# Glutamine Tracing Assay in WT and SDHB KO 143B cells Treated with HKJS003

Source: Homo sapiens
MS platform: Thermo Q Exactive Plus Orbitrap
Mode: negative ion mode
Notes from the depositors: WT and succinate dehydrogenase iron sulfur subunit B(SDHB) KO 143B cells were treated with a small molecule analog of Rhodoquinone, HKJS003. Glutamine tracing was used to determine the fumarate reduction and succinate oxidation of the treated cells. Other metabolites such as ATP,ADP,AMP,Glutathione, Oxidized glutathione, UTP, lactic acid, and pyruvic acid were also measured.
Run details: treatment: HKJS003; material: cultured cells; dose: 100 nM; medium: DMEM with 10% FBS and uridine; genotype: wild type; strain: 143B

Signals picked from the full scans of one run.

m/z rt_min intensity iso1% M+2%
206.068 13.01 6.4e4 - -
92.032 13.01 6.4e4 - -
129.038 13.01 6.3e4 - -
215.057 13.01 6.2e4 - -
135.038 13.01 6.0e4 - -
187.073 13.03 7.8e4 - -
169.086 13.03 7.2e4 - -
84.027 13.03 6.9e4 - -
183.138 13.03 5.7e4 - -
213.149 13.06 9.3e4 - -
127.039 13.06 6.1e4 - -
133.065 13.08 7.9e4 - -
72.992 13.13 6.5e4 - -
116.079 13.13 5.9e4 - -
112.003 13.13 5.9e4 - -
150.001 13.13 5.7e4 - -
117.019 13.18 1.5e5 - -
196.910 13.18 6.2e4 - -
224.916 13.18 5.9e4 - -
98.966 13.23 5.9e4 - -
96.044 13.23 5.7e4 - -
172.970 13.30 6.1e4 - -
151.039 13.32 7.0e4 - -
136.961 13.32 6.7e4 - -
158.943 13.35 9.7e4 - -
118.932 13.35 5.8e4 - -
216.853 13.40 9.8e4 - -
117.020 13.42 2.9e5 - -
229.084 13.42 1.4e5 - -
182.047 13.42 1.2e5 - -
227.105 13.42 9.5e4 - -
187.073 13.42 8.8e4 - -
108.032 13.42 8.7e4 - -
231.089 13.42 8.6e4 - -
106.036 13.42 8.2e4 - -
186.067 13.42 8.0e4 - -
156.041 13.42 7.2e4 - -
122.071 13.42 7.2e4 - -
176.065 13.42 7.2e4 - -
164.065 13.42 7.1e4 - -
